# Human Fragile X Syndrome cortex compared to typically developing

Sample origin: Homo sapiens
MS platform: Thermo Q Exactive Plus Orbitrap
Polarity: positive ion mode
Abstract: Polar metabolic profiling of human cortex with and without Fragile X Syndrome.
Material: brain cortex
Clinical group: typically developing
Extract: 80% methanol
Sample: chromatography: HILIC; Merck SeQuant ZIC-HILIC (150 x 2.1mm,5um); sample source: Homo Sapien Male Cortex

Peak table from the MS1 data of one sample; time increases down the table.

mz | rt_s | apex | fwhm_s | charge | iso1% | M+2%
259.957 | 578 | 9.7e4 | 13 | - | - | -
199.071 | 578 | 7.4e4 | 10 | - | - | -
176.962 | 579 | 7.4e5 | 19 | - | - | -
203.066 | 579 | 2.6e5 | 17 | - | - | -
459.903 | 579 | 2.3e5 | 12 | - | - | -
593.059 | 579 | 1.3e5 | 19 | - | - | -
158.951 | 579 | 9.9e4 | 13 | - | - | -
185.056 | 579 | 6.8e4 | 22 | - | - | -
233.149 | 581 | 7.6e5 | 29 | 1 | 11 | -
219.134 | 581 | 3.3e5 | 22 | - | - | -
256.928 | 581 | 2.6e5 | 31 | - | - | -
679.353 | 581 | 1.5e5 | 19 | - | - | -
268.103 | 581 | 9.7e4 | 16 | - | - | -
146.980 | 582 | 4.9e5 | 14 | - | - | -
266.080 | 582 | 1.6e5 | 25 | - | - | -
227.066 | 582 | 1.3e5 | 20 | - | - | -
105.954 | 582 | 9.5e4 | 9 | - | - | -
244.093 | 584 | 5.3e5 | 27 | - | - | -
203.007 | 584 | 2.3e5 | 30 | - | - | -
231.061 | 584 | 2.0e5 | 20 | - | - | -
712.437 | 584 | 1.8e5 | 16 | - | - | -
144.102 | 584 | 1.7e5 | 32 | - | - | -
349.203 | 584 | 1.3e5 | 22 | - | - | -
305.109 | 584 | 1.2e5 | 14 | - | - | -
161.980 | 584 | 1.1e5 | 23 | - | - | -
96.045 | 584 | 7.4e4 | 19 | - | - | -
416.860 | 585 | 4.4e5 | 14 | - | - | -
209.059 | 585 | 2.8e5 | 23 | - | - | -
336.894 | 585 | 2.8e5 | 20 | - | - | -
306.095 | 585 | 2.0e5 | 20 | - | - | -
126.092 | 585 | 1.2e5 | 29 | - | - | -
230.077 | 585 | 1.0e5 | 13 | - | - | -
381.118 | 585 | 8.0e4 | 10 | - | - | -
109.029 | 586 | 3.3e5 | 21 | - | - | -
594.183 | 586 | 1.4e5 | 29 | - | - | -
594.560 | 586 | 1.2e5 | 19 | - | - | -
565.924 | 588 | 2.3e5 | 7 | - | - | -
245.057 | 588 | 2.1e5 | 14 | - | - | -
646.626 | 588 | 1.4e5 | 39 | - | - | -
414.884 | 588 | 1.3e5 | 20 | - | - | -
438.842 | 588 | 9.9e4 | 11 | - | - | -
280.162 | 588 | 8.5e4 | 22 | - | - | -
267.064 | 589 | 2.7e5 | 17 | - | - | -
578.553 | 589 | 2.5e5 | 26 | - | - | -
131.118 | 589 | 2.5e5 | 30 | - | - | -
348.140 | 589 | 2.4e5 | 36 | - | - | -
566.050 | 589 | 2.2e5 | 35 | - | - | -
213.098 | 591 | 7.9e5 | 154 | - | - | -
215.154 | 591 | 2.9e5 | 7 | - | - | -
592.933 | 591 | 2.2e5 | 13 | - | - | -
661.202 | 591 | 1.8e5 | 20 | - | - | -
128.071 | 591 | 1.0e5 | 46 | - | - | -
508.002 | 591 | 9.3e4 | 7 | - | - | -
134.027 | 592 | 6.3e5 | 20 | - | - | -
664.807 | 592 | 4.6e5 | 9 | - | - | -
243.026 | 592 | 4.6e5 | 26 | - | - | -
324.059 | 592 | 2.7e5 | 23 | - | - | -
273.037 | 592 | 2.5e5 | 19 | - | - | -
136.062 | 592 | 2.2e5 | 117 | - | - | -
112.051 | 592 | 2.0e5 | 24 | - | - | -
218.125 | 592 | 2.0e5 | 16 | - | - | -
621.068 | 592 | 1.2e5 | 24 | - | - | -
578.176 | 594 | 3.9e5 | 7 | 2 | 46 | -
151.097 | 594 | 1.4e5 | 50 | - | - | -
260.197 | 595 | 7.8e5 | 16 | - | - | -
709.791 | 595 | 7.8e5 | 30 | - | - | -
447.067 | 595 | 3.1e5 | 17 | - | - | -
129.055 | 595 | 1.7e5 | 161 | - | - | -
88.022 | 596 | 8.1e5 | 29 | - | - | -
621.569 | 596 | 4.4e5 | 20 | - | - | -
122.027 | 596 | 4.1e5 | 40 | - | - | -
578.051 | 596 | 3.0e5 | 6 | - | - | -
709.647 | 596 | 2.8e5 | 21 | - | - | -
237.016 | 596 | 2.4e5 | 16 | - | - | -
593.183 | 596 | 2.4e5 | 11 | - | - | -
357.055 | 596 | 1.2e5 | 11 | - | - | -
377.112 | 596 | 1.1e5 | 10 | - | - | -
710.077 | 598 | 6.8e5 | 34 | - | - | -
709.934 | 598 | 6.7e5 | 36 | - | - | -
219.005 | 598 | 5.3e5 | 16 | - | - | -
621.444 | 598 | 4.5e5 | 41 | - | - | -
120.066 | 598 | 4.2e5 | 23 | - | - | -
382.100 | 598 | 4.0e5 | 13 | - | - | -
346.125 | 598 | 2.4e5 | 36 | - | - | -
678.922 | 598 | 2.4e5 | 28 | - | - | -
621.318 | 599 | 5.4e5 | 19 | - | - | -
710.220 | 599 | 5.3e5 | 34 | - | - | -
244.066 | 599 | 3.5e5 | 21 | - | - | -
258.145 | 599 | 2.6e5 | 13 | - | - | -
289.162 | 599 | 2.2e5 | 13 | - | - | -
455.089 | 599 | 1.7e5 | 9 | - | - | -
126.091 | 599 | 1.2e5 | 9 | - | - | -
161.128 | 599 | 1.1e5 | 39 | - | - | -
104.097 | 601 | 7.3e5 | 18 | - | - | -
661.058 | 601 | 5.5e5 | 11 | - | - | -
198.097 | 601 | 4.7e5 | 10 | - | - | -
104.141 | 601 | 4.7e5 | 11 | - | - | -
710.363 | 601 | 3.7e5 | 39 | - | - | -
578.302 | 601 | 3.6e5 | 39 | - | - | -
578.427 | 601 | 3.4e5 | 33 | - | - | -
383.115 | 601 | 2.9e5 | 9 | - | - | -
827.918 | 601 | 2.9e5 | 24 | 3 | 93 | -
173.056 | 601 | 2.4e5 | 17 | - | - | -
179.048 | 601 | 2.1e5 | 20 | - | - | -
398.993 | 601 | 1.7e5 | 17 | - | - | -
827.753 | 601 | 1.6e5 | 16 | - | - | -
359.084 | 601 | 1.5e5 | 10 | - | - | -
766.774 | 601 | 1.5e5 | 9 | - | - | -
104.117 | 602 | 8.3e5 | 10 | - | - | -
679.066 | 602 | 3.9e5 | 17 | - | - | -
621.193 | 602 | 3.3e5 | 43 | - | - | -
261.155 | 602 | 3.2e5 | 16 | - | - | -
677.637 | 602 | 2.8e5 | 11 | - | - | -
170.045 | 602 | 2.5e5 | 11 | - | - | -
405.161 | 602 | 2.1e5 | 17 | - | - | -
508.002 | 602 | 1.7e5 | 14 | - | - | -
660.628 | 604 | 5.7e5 | 13 | - | - | -
660.772 | 604 | 5.3e5 | 23 | - | - | -
213.048 | 604 | 3.7e5 | 10 | - | - | -
405.009 | 604 | 3.6e5 | 24 | - | - | -
828.421 | 604 | 3.5e5 | 27 | - | - | -
830.421 | 604 | 3.1e5 | 18 | - | - | -
274.014 | 604 | 3.1e5 | 13 | - | - | -
661.200 | 604 | 2.6e5 | 20 | - | - | -
116.107 | 604 | 2.5e5 | 26 | - | - | -
148.097 | 604 | 2.0e5 | 33 | - | - | -
562.154 | 604 | 1.9e5 | 9 | - | - | -
244.079 | 604 | 1.9e5 | 16 | - | - | -
646.624 | 604 | 1.6e5 | 13 | - | - | -
388.342 | 604 | 1.5e5 | 150 | - | - | -
660.916 | 605 | 9.0e5 | 10 | - | - | -
176.038 | 605 | 4.9e5 | 17 | - | - | -
319.113 | 605 | 3.5e5 | 26 | - | - | -
712.219 | 605 | 2.3e5 | 11 | - | - | -
383.103 | 605 | 1.6e5 | 14 | - | - | -
334.124 | 606 | 3.6e5 | 21 | - | - | -
679.207 | 606 | 3.4e5 | 16 | - | - | -
431.177 | 606 | 2.8e5 | 21 | - | - | -
509.172 | 606 | 2.7e5 | 10 | - | - | -
711.862 | 606 | 2.6e5 | 17 | - | - | -
294.111 | 606 | 2.3e5 | 14 | - | - | -
710.648 | 606 | 2.1e5 | 26 | - | - | -
710.506 | 606 | 1.9e5 | 49 | - | - | -
235.129 | 606 | 1.6e5 | 14 | - | - | -
770.898 | 606 | 1.5e5 | 16 | - | - | -
830.672 | 608 | 3.3e5 | 6 | - | - | -
234.077 | 608 | 2.9e5 | 14 | - | - | -
712.078 | 608 | 2.8e5 | 10 | - | - | -
341.095 | 608 | 2.2e5 | 14 | - | - | -
830.504 | 608 | 2.2e5 | 14 | - | - | -
298.052 | 608 | 2.0e5 | 20 | - | - | -
566.174 | 608 | 1.5e5 | 10 | - | - | -
391.145 | 608 | 1.4e5 | 11 | - | - | -
301.017 | 609 | 1.4e5 | 21 | - | - | -
631.170 | 611 | 7.6e5 | 20 | - | - | -
205.118 | 611 | 6.8e5 | 14 | - | - | -
190.107 | 611 | 1.7e5 | 143 | - | - | -
712.006 | 612 | 2.6e5 | 14 | - | - | -
98.097 | 612 | 1.2e5 | 80 | - | - | -
578.552 | 613 | 3.4e5 | 7 | - | - | -
152.057 | 613 | 3.1e5 | 23 | - | - | -
182.084 | 613 | 1.1e5 | 13 | - | - | -
712.292 | 615 | 2.2e5 | 9 | - | - | -
408.161 | 615 | 1.8e5 | 17 | - | - | -
144.048 | 615 | 1.7e5 | 36 | - | - | -
352.117 | 615 | 1.0e5 | 13 | - | - | -
265.112 | 616 | 8.8e5 | 40 | 1 | 15 | -
104.115 | 616 | 5.5e5 | 23 | - | - | -
130.086 | 616 | 1.6e5 | 32 | - | - | -
621.821 | 616 | 1.4e5 | 11 | - | - | -
215.154 | 618 | 4.8e5 | 9 | - | - | -
122.071 | 618 | 4.0e5 | 44 | - | - | -
766.776 | 618 | 1.3e5 | 23 | - | - | -
429.090 | 619 | 3.5e5 | 23 | - | - | -
449.077 | 619 | 3.1e5 | 17 | - | - | -
269.077 | 619 | 2.4e5 | 16 | - | - | -
594.559 | 619 | 1.2e5 | 12 | - | - | -
287.087 | 621 | 5.4e5 | 19 | - | - | -
225.016 | 621 | 3.3e5 | 17 | - | - | -
632.173 | 621 | 2.3e5 | 21 | - | - | -
207.005 | 621 | 2.3e5 | 22 | - | - | -
709.647 | 621 | 2.0e5 | 10 | - | - | -
780.317 | 621 | 1.3e5 | 9 | - | - | -
780.256 | 622 | 2.1e5 | 16 | - | - | -
578.427 | 622 | 1.9e5 | 22 | - | - | -
375.114 | 622 | 1.4e5 | 19 | - | - | -
109.029 | 622 | 1.0e5 | 22 | - | - | -
245.077 | 622 | 8.7e4 | 10 | - | - | -
159.149 | 622 | 8.1e4 | 57 | - | - | -
127.039 | 624 | 5.3e5 | 17 | - | - | -
242.642 | 624 | 3.5e5 | 22 | - | - | -
158.045 | 624 | 3.3e5 | 23 | - | - | -
140.995 | 624 | 8.0e4 | 12 | - | - | -
933.828 | 625 | 3.6e5 | 10 | - | - | -
298.187 | 625 | 2.0e5 | 17 | - | - | -
172.116 | 625 | 8.5e4 | 64 | - | - | -
374.156 | 626 | 3.5e5 | 22 | - | - | -
766.699 | 626 | 1.4e5 | 17 | - | - | -
377.130 | 626 | 1.4e5 | 23 | - | - | -
432.368 | 626 | 1.1e5 | 28 | - | - | -
